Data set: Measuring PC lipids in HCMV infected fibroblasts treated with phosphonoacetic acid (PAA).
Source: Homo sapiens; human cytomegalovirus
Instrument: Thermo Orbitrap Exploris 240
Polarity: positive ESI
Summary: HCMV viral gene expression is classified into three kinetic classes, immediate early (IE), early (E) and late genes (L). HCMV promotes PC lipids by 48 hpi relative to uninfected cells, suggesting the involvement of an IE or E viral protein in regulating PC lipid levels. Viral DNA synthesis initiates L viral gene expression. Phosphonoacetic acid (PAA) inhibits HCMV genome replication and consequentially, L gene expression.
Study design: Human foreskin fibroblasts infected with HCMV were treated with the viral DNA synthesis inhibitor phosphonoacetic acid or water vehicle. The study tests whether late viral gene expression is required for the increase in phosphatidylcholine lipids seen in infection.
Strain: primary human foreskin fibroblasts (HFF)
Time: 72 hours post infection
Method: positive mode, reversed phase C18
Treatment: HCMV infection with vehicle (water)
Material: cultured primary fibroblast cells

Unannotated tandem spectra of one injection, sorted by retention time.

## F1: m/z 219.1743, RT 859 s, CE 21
m/e	abundance
177.0910	21
203.1443	20
219.1743	999

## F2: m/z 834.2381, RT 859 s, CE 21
m/e	abundance
172.1698	204
191.9106	82
288.0172	71
299.0620	86
308.3170	79
355.0704	229
356.0689	100
369.3512	274
370.3539	115
485.0137	71
704.4938	72
747.4919	172
834.2379	999

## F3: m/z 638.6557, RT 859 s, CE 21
m/e	abundance
78.9440	160
79.9861	131
102.1277	999
103.1308	154
144.1063	143
161.1653	124
301.2549	142
526.9213	121
567.9722	143

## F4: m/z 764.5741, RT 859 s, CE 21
m/e	abundance
102.1276	999
764.5740	359

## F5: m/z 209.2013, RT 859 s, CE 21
m/e	abundance
149.0233	41
167.0341	7
209.2011	999

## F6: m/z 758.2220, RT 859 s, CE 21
m/e	abundance
102.9050	23
149.0448	84
179.1023	25
184.0735	36
221.0845	61
225.0424	45
239.0948	44
281.0512	148
299.0617	239
304.2526	23
341.0188	74
355.0694	119
359.0298	155
415.0372	133
429.0893	151
503.1078	107
533.1622	24
758.2210	999

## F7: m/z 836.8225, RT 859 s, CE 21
m/e	abundance
108.9831	999
114.1487	880
183.1161	773
256.3227	926
585.4648	919
682.9020	975

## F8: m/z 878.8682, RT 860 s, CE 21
m/e	abundance
102.1277	999
111.8527	234
134.8334	268
136.0961	252
155.9458	277
365.2841	276
667.9382	280

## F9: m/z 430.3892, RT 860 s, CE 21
m/e	abundance
60.0808	126
64.9774	161
158.9639	999
430.3892	99

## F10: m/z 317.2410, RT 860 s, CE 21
m/e	abundance
84.9658	99
102.1277	999
131.9129	92
171.9634	107
184.1030	97

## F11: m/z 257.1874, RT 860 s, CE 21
m/e	abundance
118.9252	9
146.0978	9
195.0127	40
257.1876	999

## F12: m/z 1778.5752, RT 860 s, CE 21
m/e	abundance
176.3403	643
182.7788	654
223.4168	670
475.9161	999
482.5709	859
519.9362	731
568.1005	667

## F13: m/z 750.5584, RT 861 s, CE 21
m/e	abundance
88.1120	999
750.5581	559

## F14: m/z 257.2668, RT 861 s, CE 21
m/e	abundance
57.0700	9
69.9261	8
103.0995	8
194.0105	8
195.0122	23
196.0053	17
257.2668	999

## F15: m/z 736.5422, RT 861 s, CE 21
m/e	abundance
105.8912	28
106.8727	28
161.9418	24
261.0622	28
551.3275	102
602.0838	32
607.3914	92
640.0011	27
663.4537	103
736.5428	999

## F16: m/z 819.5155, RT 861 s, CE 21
m/e	abundance
86.5170	893
91.7632	743
99.4386	846
156.1749	999
712.9246	989
804.1879	814

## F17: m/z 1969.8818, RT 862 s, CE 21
m/e	abundance
150.0364	923
158.8193	887
166.4776	922
230.1531	839
391.9257	920
555.9529	882
632.7122	973
894.4188	872
1074.3927	881
1182.2000	871
1415.5106	999

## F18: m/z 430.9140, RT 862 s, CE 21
m/e	abundance
60.0808	102
64.9775	133
98.9842	56
158.9640	999
203.0850	193
311.2948	66
430.9142	211

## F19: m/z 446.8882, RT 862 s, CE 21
m/e	abundance
74.0817	308
114.9296	279
148.0296	339
149.0236	777
174.9379	999
216.8874	297
269.2766	295
446.8864	369

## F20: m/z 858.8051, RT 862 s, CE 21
m/e	abundance
128.9551	45
155.0952	48
161.1325	86
185.9494	51
261.1328	50
369.3514	999
858.8055	199

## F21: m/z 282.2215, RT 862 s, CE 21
m/e	abundance
159.1133	42
165.9211	43
229.2246	40
263.1797	48
282.2216	999

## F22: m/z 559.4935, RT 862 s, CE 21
m/e	abundance
78.9504	433
83.8766	506
96.9365	447
142.8978	520
167.8915	481
297.0826	446
400.0034	432
446.7207	435
475.4015	999

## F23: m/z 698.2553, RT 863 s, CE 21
m/e	abundance
75.0055	151
98.9081	146
113.9964	142
221.0858	168
295.1037	189
369.1247	172
400.0897	135
401.9355	152
698.2531	999

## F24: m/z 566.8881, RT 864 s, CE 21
m/e	abundance
97.9406	233
129.8359	234
149.8601	253
158.9641	999
167.1150	271
281.2951	415
282.2793	608
282.2983	409
283.2827	395
299.3048	518
300.3081	486
309.3267	471
310.3111	691
311.3133	605
327.3370	367
328.3388	491
430.9141	405
431.9001	294
448.2697	298
458.8239	242

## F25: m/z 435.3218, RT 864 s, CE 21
m/e	abundance
53.0560	411
61.0892	465
68.9294	420
81.0220	502
81.9888	410
84.9388	469
129.1026	413
144.1693	427
345.1022	521
367.0058	450
385.9120	498
405.0648	436
435.3277	999

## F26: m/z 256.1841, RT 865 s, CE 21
m/e	abundance
88.0758	7
125.1076	9
194.0093	48
256.1842	999

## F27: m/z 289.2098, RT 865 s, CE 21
m/e	abundance
85.9924	116
88.1120	999
100.1381	100
170.1779	121
201.0813	121

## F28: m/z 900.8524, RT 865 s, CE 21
m/e	abundance
121.9749	756
125.0662	760
151.8670	670
175.0243	792
191.8674	719
207.2569	743
227.2628	759
388.1270	738
650.1743	861
677.3062	930
805.6671	999
824.7416	939

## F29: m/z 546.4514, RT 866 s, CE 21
m/e	abundance
62.0844	325
94.8928	333
99.9567	313
100.1032	318
115.9991	375
156.1384	999
215.7736	322
308.8117	312

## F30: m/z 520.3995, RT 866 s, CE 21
m/e	abundance
60.4836	853
61.8812	802
66.4565	999
66.8373	940
102.2848	841
107.3747	801
291.5609	942
419.1396	969
457.4642	833

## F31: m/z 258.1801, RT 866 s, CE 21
m/e	abundance
102.9415	42
122.0930	39
147.8531	48
154.9640	38
166.1432	38
196.0054	123
258.1791	999

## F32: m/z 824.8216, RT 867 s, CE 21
m/e	abundance
102.1279	767
183.1259	789
337.3690	768
339.2943	999
553.7542	805
824.8248	855

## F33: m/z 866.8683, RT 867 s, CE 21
m/e	abundance
102.1277	999
256.1021	43
353.2029	46
530.4961	46
588.5183	51

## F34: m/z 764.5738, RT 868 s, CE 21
m/e	abundance
102.1276	999
764.5739	372

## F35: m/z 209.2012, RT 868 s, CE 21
m/e	abundance
149.0233	44
167.0338	7
203.0860	8
209.2011	999

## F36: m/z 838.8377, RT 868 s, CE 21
m/e	abundance
158.9639	999
234.8787	382
300.2891	435
367.8925	430
430.9147	559
491.3507	394

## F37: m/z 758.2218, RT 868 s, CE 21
m/e	abundance
91.0954	30
149.0450	75
184.0735	53
190.2438	28
221.0843	82
225.0431	39
239.0949	78
281.0515	120
299.0614	290
341.0177	53
344.9771	33
355.0705	160
359.0280	181
397.0480	33
415.0370	133
417.3010	28
429.0897	164
463.3903	27
503.1073	131
754.5672	31
758.2215	999

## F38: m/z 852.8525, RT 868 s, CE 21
m/e	abundance
244.0918	847
529.6821	805
545.9358	816
568.6130	861
579.5344	999
612.9009	829

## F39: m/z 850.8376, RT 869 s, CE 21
m/e	abundance
147.9569	440
170.1541	645
577.5195	557
578.6265	444
850.8373	999

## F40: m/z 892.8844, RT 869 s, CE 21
m/e	abundance
102.1277	999
823.9896	47
892.8932	123

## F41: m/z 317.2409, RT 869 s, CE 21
m/e	abundance
102.1277	999
274.0746	105

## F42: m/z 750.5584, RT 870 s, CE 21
m/e	abundance
88.1120	999
750.5581	607

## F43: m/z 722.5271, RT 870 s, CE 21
m/e	abundance
183.8232	22
192.0942	21
317.9774	24
495.2659	127
551.3279	199
607.3907	248
663.4530	312
722.5268	999

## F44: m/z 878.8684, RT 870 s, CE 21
m/e	abundance
95.0342	654
110.0390	659
149.8661	794
157.1523	648
198.1861	619
199.8672	764
261.2368	698
372.9436	637
453.7117	689
723.2137	633
741.8019	664
771.8567	658
780.1488	703
878.8749	999

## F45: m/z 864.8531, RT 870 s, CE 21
m/e	abundance
99.9513	676
184.1694	882
200.2009	896
221.0378	746
389.4631	719
860.2392	999

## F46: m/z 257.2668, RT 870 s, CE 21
m/e	abundance
80.9480	8
188.1651	10
195.0125	26
196.0054	12
257.2669	999

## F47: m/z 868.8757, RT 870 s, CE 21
m/e	abundance
102.1277	999
103.1045	254
103.1312	333
192.8391	259
242.2187	260
354.7784	265
376.0985	242
541.9458	237
552.8565	279
558.2416	233

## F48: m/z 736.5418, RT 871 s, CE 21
m/e	abundance
495.2666	66
551.3264	77
607.3897	62
625.1319	24
663.4548	117
736.5426	999

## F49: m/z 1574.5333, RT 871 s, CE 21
m/e	abundance
158.5336	173
169.1491	201
236.9750	181
343.0762	157
369.3513	999
427.8463	196
542.2861	163
1030.6207	233
1366.6827	187

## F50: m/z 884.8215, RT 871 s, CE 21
m/e	abundance
161.8568	151
217.1286	145
253.8207	165
299.8844	151
318.6721	176
331.2422	160
369.3516	999
400.7090	156
448.3965	144
530.0845	151
657.2375	161
693.3673	148

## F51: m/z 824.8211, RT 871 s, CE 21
m/e	abundance
90.0830	920
93.9881	942
102.1277	979
103.8754	922
549.1486	961
572.5749	959
580.5524	891
600.5204	980
622.3660	999
